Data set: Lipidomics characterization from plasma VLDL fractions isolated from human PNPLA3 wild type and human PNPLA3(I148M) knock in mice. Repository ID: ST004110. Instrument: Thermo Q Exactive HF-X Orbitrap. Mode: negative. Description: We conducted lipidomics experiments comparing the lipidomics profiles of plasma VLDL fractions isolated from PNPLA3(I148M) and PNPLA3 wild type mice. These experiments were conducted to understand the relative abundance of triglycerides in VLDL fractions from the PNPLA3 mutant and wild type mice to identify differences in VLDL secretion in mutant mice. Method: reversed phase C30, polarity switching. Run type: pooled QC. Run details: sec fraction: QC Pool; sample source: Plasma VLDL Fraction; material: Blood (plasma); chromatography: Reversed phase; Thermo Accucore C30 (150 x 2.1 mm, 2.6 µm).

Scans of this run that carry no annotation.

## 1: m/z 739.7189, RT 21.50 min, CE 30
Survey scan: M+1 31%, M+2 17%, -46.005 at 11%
peak_mz;Relative intensity
59.8916;0.87
199.0967;0.78
229.2232;0.73
278.0495;0.73
387.8789;0.85
416.3352;0.97
668.4616;0.83
700.9723;1.00

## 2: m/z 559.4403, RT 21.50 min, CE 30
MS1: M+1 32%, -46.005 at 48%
peak_mz;Relative intensity
132.1740;0.75
146.1865;1.00
150.9875;0.88
215.1641;0.79
325.3959;0.86
409.2484;0.84
500.2227;0.91

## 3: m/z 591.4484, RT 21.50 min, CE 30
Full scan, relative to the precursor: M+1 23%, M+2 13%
peak_mz;Relative intensity
55.9525;0.06
59.0127;0.06
61.9894;0.06
125.1468;0.06
139.9754;0.06
210.2506;1.00
272.0651;0.06
277.8417;0.07
523.5085;0.16
569.9073;0.06

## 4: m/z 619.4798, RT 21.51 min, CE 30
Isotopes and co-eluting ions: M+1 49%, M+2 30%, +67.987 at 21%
peak_mz;Relative intensity
55.9055;0.17
83.1016;0.15
83.9296;0.16
149.9997;0.15
152.8897;0.18
166.9351;0.16
173.0643;0.15
177.8113;0.16
210.2076;0.18
210.2257;0.68
210.2454;1.00
210.2624;0.31
213.2681;0.19
385.9225;0.18

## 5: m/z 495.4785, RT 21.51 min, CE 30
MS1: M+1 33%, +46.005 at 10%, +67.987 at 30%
peak_mz;Relative intensity
55.9899;0.04
59.0127;0.76
62.0572;0.05
72.0498;0.04
87.0441;0.07
155.8248;0.05
210.8847;0.17
210.8972;0.44
230.1721;0.05
325.8636;0.05
359.8292;0.05
394.3393;0.05
427.3787;0.05
449.4736;0.11
451.4518;0.19
462.9320;0.06
465.4686;0.36
495.4783;1.00

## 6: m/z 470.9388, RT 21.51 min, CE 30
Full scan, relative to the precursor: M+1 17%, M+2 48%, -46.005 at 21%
peak_mz;Relative intensity
91.0210;0.31
136.8925;0.08
162.1218;0.10
210.8960;0.15
210.9079;1.00
230.2498;0.09
275.0327;0.10
379.3583;0.49

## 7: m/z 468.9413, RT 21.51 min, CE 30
peak_mz;Relative intensity
59.0128;0.46
74.8961;0.15
102.0718;0.18
149.8717;0.18
161.8720;0.18
192.1404;0.18
213.8566;1.00
219.9391;0.15
242.1963;0.16
257.1745;0.15
264.0133;0.16
396.9492;0.17
423.4190;0.22
424.4254;0.38
438.4389;0.23

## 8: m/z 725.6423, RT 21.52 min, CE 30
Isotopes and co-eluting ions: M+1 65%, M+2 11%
peak_mz;Relative intensity
94.8777;0.60
138.1498;0.59
189.8862;0.61
506.1621;0.62
535.0714;0.64
574.5153;0.65
597.3488;0.65
701.3610;1.00
705.6458;0.64
723.3710;0.64

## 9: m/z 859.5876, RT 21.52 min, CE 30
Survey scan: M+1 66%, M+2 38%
peak_mz;Relative intensity
70.9791;0.05
70.9916;0.06
90.1242;0.06
100.9326;0.74
104.8748;0.06
115.9197;1.00
122.0007;0.06
143.0322;0.06
158.9746;0.79
166.0046;0.06
174.8256;0.05
184.1575;0.05
210.0187;0.06
244.9867;0.07
245.7675;0.06
379.1508;0.06
700.1843;0.10
739.4583;0.06

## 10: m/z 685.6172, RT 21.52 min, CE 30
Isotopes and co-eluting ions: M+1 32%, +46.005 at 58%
peak_mz;Relative intensity
59.0416;0.79
93.0733;0.75
162.1169;0.87
166.8002;0.80
262.0421;0.88
333.9220;0.85
392.4733;0.98
495.1678;0.92
503.8542;1.00
533.1782;0.83
537.2330;0.80
562.1951;0.92
634.0555;0.84

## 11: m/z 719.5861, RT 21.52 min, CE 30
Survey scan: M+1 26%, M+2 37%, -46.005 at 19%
peak_mz;Relative intensity
59.0128;1.00
61.9873;0.64
85.9581;0.25
138.0435;0.25
289.6879;0.33
298.8805;0.29
378.0222;0.29
464.8365;0.30

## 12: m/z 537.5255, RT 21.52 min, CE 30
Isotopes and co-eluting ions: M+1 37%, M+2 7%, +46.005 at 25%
peak_mz;Relative intensity
59.0127;1.00
77.0489;0.06
91.0211;0.09
154.0746;0.07
317.0767;0.07
439.6960;0.09
491.5165;0.07
507.5155;0.41
532.5128;0.07
537.5252;0.95

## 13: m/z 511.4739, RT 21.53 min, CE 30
peak_mz;Relative intensity
59.0127;0.23
75.0076;0.16
91.0209;0.37
162.1210;0.09
194.9744;0.09
233.8545;0.11
401.1769;0.11
419.3902;0.11
443.1219;0.11
481.4913;0.12
495.4233;0.38
511.4743;1.00

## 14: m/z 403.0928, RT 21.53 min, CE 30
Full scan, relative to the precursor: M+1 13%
peak_mz;Relative intensity
55.0687;0.19
72.8782;0.22
100.9326;1.00
107.9970;0.22
115.9197;0.82
128.0891;0.19
158.9747;0.87
301.1318;0.19
314.3197;0.23

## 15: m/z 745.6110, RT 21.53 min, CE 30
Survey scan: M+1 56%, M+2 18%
peak_mz;Relative intensity
59.0128;0.22
61.9872;0.26
70.0344;0.22
97.9649;0.20
125.9790;0.21
161.8321;0.24
183.8689;0.20
466.2673;0.22
537.4386;0.27
565.8522;0.24
625.9509;0.23
663.3072;0.26
699.6046;1.00
726.1648;0.22

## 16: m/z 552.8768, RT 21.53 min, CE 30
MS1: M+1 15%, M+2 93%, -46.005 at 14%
peak_mz;Relative intensity
57.0693;0.14
59.0127;0.53
91.0209;1.00
119.8922;0.14
294.9046;0.16
438.4050;0.16
537.4712;0.52

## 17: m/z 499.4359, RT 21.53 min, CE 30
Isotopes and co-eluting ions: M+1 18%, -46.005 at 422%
peak_mz;Relative intensity
88.9059;0.06
91.0210;0.33
93.0000;0.06
93.0166;0.42
98.0284;0.06
115.0826;0.07
225.1665;0.06
257.0015;0.05
260.1578;0.06
287.2347;0.06
320.7666;0.06
389.3796;0.06
407.3899;0.35
479.4294;0.11
483.4147;0.08
499.4355;1.00

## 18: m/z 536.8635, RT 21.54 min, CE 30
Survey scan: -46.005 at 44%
peak_mz;Relative intensity
59.0127;0.45
106.9942;0.08
112.9847;0.09
114.9820;0.07
162.1113;0.08
193.8625;0.08
210.8751;1.00
223.9113;0.08
253.0685;0.08
273.1440;0.08
322.3933;0.08
349.9943;0.09
377.7950;0.09
507.5123;0.15

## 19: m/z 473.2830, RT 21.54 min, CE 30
peak_mz;Relative intensity
57.0788;0.03
59.9365;0.03
64.0970;0.03
85.8938;0.04
168.8319;0.03
170.8479;0.03
210.8539;0.08
210.8728;0.13
417.2979;0.04
440.0071;0.03
473.2830;1.00

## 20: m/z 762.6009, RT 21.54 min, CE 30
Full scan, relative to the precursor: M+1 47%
peak_mz;Relative intensity
53.0159;0.01
59.0128;0.02
61.0749;0.01
61.9872;1.00
71.1038;0.01
92.1124;0.01
103.1127;0.01
109.1441;0.01
162.1022;0.01
179.0024;0.01
183.1144;0.01
183.1553;0.01
192.0234;0.01
199.9001;0.01
210.7996;0.16
216.2189;0.01
317.1431;0.01
360.8181;0.01
537.0250;0.01
744.5331;0.01

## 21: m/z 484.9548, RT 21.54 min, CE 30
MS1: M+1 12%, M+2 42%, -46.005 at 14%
peak_mz;Relative intensity
64.9968;0.08
91.0211;0.15
93.0167;0.15
97.9819;0.10
138.1492;0.09
167.8900;0.09
210.8140;1.00
224.9595;0.08
226.8861;0.09
236.9750;0.09
286.1624;0.09
393.3747;0.19

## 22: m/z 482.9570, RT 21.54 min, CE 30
peak_mz;Relative intensity
59.0128;1.00
91.0211;0.60
121.1169;0.20
198.8911;0.22
204.1358;0.23
381.4718;0.21
452.4570;0.29
467.3917;0.32

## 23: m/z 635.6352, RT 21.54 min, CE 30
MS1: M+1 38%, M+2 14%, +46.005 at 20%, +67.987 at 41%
peak_mz;Relative intensity
59.0127;0.78
61.9873;0.15
142.1166;0.15
158.9608;0.19
204.8445;0.21
217.0077;0.17
227.8013;0.17
389.0333;0.17
471.9988;0.17
498.2839;0.16
508.6159;0.16
616.3758;0.14
635.6379;1.00

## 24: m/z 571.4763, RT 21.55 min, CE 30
peak_mz;Relative intensity
62.9000;0.75
91.0212;1.00
94.0407;0.79
321.2923;0.82
349.8715;0.86

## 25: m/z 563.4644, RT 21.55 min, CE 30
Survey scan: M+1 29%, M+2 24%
peak_mz;Relative intensity
59.0128;0.42
69.9268;0.34
103.9642;0.32
446.5196;0.36
495.4776;1.00

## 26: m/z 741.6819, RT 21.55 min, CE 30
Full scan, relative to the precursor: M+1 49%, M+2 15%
peak_mz;Relative intensity
55.0705;0.69
61.9873;0.69
109.8581;0.79
290.3020;0.67
603.9075;0.81
700.7546;1.00
700.8123;0.91

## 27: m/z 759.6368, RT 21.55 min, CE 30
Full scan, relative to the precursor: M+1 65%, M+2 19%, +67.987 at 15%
peak_mz;Relative intensity
79.9037;0.62
99.8966;0.68
112.8924;0.69
157.0198;0.74
280.1288;0.72
398.0714;0.84
453.8990;0.77
459.2411;0.81
509.3670;0.74
691.6959;1.00
734.9256;0.82

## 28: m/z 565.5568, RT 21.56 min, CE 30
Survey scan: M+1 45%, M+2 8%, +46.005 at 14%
peak_mz;Relative intensity
52.9436;0.07
59.0127;1.00
91.0209;0.22
367.4466;0.09
397.2843;0.09
421.8925;0.10
436.2610;0.08
437.9974;0.08
473.1526;0.08
481.4086;0.16
535.5450;0.28
565.5562;0.79

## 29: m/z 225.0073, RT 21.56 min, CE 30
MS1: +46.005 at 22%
peak_mz;Relative intensity
52.0055;0.03
54.9960;0.03
72.0532;0.03
85.0421;0.03
89.9862;0.03
124.0145;0.03
208.9759;0.19
225.0073;1.00

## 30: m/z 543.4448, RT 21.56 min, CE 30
peak_mz;Relative intensity
58.0766;0.57
60.0070;0.70
93.0002;1.00
118.1367;0.70
160.8520;0.69
174.1349;0.64
212.0046;0.69
510.0774;0.83

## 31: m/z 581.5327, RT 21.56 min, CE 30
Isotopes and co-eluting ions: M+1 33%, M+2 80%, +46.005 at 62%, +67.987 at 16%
peak_mz;Relative intensity
56.0279;0.10
65.0159;0.11
87.9752;0.11
91.0210;1.00
93.9300;0.11
99.0074;0.09
99.8804;0.09
137.1533;0.11
190.1842;0.10
565.5031;0.55

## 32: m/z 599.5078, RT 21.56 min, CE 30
peak_mz;Relative intensity
54.9531;0.66
60.0087;0.71
70.0953;0.70
91.0209;1.00
99.9683;0.75
101.0520;0.76
135.0559;0.76
142.0426;0.76
233.2471;0.69
236.2887;0.69
518.2448;0.75
538.6725;0.79
569.8614;0.78

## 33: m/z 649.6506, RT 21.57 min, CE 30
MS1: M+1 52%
peak_mz;Relative intensity
59.0127;0.73
61.9874;0.17
76.9652;0.11
91.0210;0.24
153.0480;0.11
210.2181;0.27
210.2256;0.86
210.2382;1.00
235.2866;0.12
241.0092;0.12
474.0148;0.14
588.1450;0.15
619.6406;0.24
649.6525;0.58

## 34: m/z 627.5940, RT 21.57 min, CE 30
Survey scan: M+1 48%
peak_mz;Relative intensity
91.0209;1.00
112.0808;0.53
112.9415;0.53
124.0510;0.55
128.9972;0.50
199.8010;0.59
218.0338;0.67
299.0028;0.56
428.0489;0.60
491.4924;0.59
516.2496;0.59
565.9227;0.61
603.9752;0.62

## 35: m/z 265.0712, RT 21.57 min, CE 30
peak_mz;Relative intensity
77.8779;0.24
96.9589;1.00
99.0832;0.24
99.9108;0.25
112.9844;0.77
128.0094;0.32
129.0124;0.67
137.0485;0.26
161.1713;0.23

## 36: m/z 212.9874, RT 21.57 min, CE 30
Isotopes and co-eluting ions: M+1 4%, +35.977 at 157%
peak_mz;Relative intensity
61.9874;0.02
85.0032;0.02
89.0182;0.01
93.0333;0.01
115.9200;0.01
118.9235;0.02
128.0092;1.00
152.9855;0.01
166.9931;0.01
168.9888;0.05
169.1228;0.01

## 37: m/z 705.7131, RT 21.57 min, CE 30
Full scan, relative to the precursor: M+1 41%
peak_mz;Relative intensity
59.0127;1.00
80.9389;0.09
108.0591;0.10
252.7169;0.10
287.1028;0.10
298.8886;0.10
391.1929;0.10
561.8586;0.11
656.7077;0.11
675.7021;0.10
700.3932;0.13
705.7124;0.36

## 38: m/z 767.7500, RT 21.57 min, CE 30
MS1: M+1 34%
peak_mz;Relative intensity
71.8790;0.47
159.1106;0.47
162.0945;0.69
302.7896;0.57
321.9769;0.47
342.1187;0.44
467.1648;0.46
700.4149;1.00
710.5325;0.56
733.6514;0.50

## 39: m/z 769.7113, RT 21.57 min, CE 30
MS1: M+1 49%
peak_mz;Relative intensity
111.1234;0.86
160.0044;0.84
378.0710;0.96
407.0344;1.00
566.6336;0.99
676.9844;0.96

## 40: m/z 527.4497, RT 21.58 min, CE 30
peak_mz;Relative intensity
51.0038;0.09
64.9585;0.08
65.9365;0.08
85.0285;0.10
91.0210;0.82
93.0167;1.00
171.8962;0.11
271.7417;0.10
407.3773;0.09
435.4203;0.41
507.4591;0.21

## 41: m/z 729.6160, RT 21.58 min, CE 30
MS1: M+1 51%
peak_mz;Relative intensity
100.8972;0.57
117.9391;0.59
184.8636;0.56
202.9178;0.58
223.0289;0.76
236.1249;0.60
302.9529;0.63
379.9832;0.62
683.6090;1.00

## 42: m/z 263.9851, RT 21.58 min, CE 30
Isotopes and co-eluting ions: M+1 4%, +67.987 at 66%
peak_mz;Relative intensity
59.9435;0.01
61.9873;0.06
83.0555;0.01
128.0092;1.00
166.8960;0.01
168.0048;0.01
169.9979;0.01
178.0130;0.01
178.9690;0.01
195.9969;0.03
258.2405;0.01

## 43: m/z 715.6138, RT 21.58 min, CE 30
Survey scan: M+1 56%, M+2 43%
peak_mz;Relative intensity
56.0570;0.68
77.0816;0.70
266.1194;0.68
366.0263;0.71
371.7387;0.86
439.9778;0.78
657.1224;0.83
686.1061;0.83
690.4440;1.00

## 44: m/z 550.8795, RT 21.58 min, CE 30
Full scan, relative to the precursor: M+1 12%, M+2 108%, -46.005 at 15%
peak_mz;Relative intensity
52.0247;0.05
59.0127;0.18
131.1110;0.06
150.8105;0.05
194.2387;0.06
210.2672;1.00
238.0968;0.06
454.8599;0.06
493.5803;0.06
543.9248;0.06

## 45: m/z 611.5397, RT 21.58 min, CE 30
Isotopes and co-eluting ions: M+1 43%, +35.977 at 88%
peak_mz;Relative intensity
57.9394;0.19
58.0838;0.18
91.0212;0.98
93.0166;0.66
130.0524;0.21
133.8400;0.18
143.9606;0.20
189.0738;0.18
210.2297;0.22
210.2468;1.00
210.2670;0.92
213.0052;0.20
235.0614;0.21
244.1722;0.20
265.8726;0.21
287.2662;0.22
390.0934;0.25
395.9191;0.21
501.5034;0.31
519.5144;0.60
600.8549;0.26

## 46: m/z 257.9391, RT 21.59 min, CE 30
peak_mz;Relative intensity
92.0232;0.01
116.0657;0.01
128.0092;0.11
157.8959;0.01
171.9555;0.02
257.9389;1.00

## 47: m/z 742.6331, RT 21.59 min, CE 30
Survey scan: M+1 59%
peak_mz;Relative intensity
61.9872;1.00
224.1163;0.05
226.8056;0.04
301.0617;0.05
365.1236;0.06
381.0565;0.05
506.2793;0.07

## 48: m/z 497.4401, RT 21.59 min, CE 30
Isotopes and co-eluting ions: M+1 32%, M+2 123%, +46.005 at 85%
peak_mz;Relative intensity
59.0129;0.10
71.0466;0.09
91.0210;0.62
93.0004;0.12
94.9953;0.10
128.0295;0.10
162.0918;0.10
190.9720;0.10
340.7231;0.11
438.8076;0.12
439.4149;0.14
448.0733;0.09
481.4072;1.00

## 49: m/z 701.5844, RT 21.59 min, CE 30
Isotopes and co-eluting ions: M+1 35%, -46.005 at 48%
peak_mz;Relative intensity
64.9928;0.77
75.9768;0.67
112.9842;1.00
113.8794;0.76
155.1483;0.68
319.7607;0.77
566.8600;0.80
667.8333;0.78

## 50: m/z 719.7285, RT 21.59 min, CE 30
peak_mz;Relative intensity
53.9285;0.26
54.9703;0.26
59.0127;1.00
61.9872;0.51
77.9119;0.23
569.8409;0.27
719.7276;0.63

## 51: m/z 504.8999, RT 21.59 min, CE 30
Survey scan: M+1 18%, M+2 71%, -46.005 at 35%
peak_mz;Relative intensity
69.0027;0.85
91.0864;0.81
146.1428;0.87
150.8434;0.80
365.2126;1.00
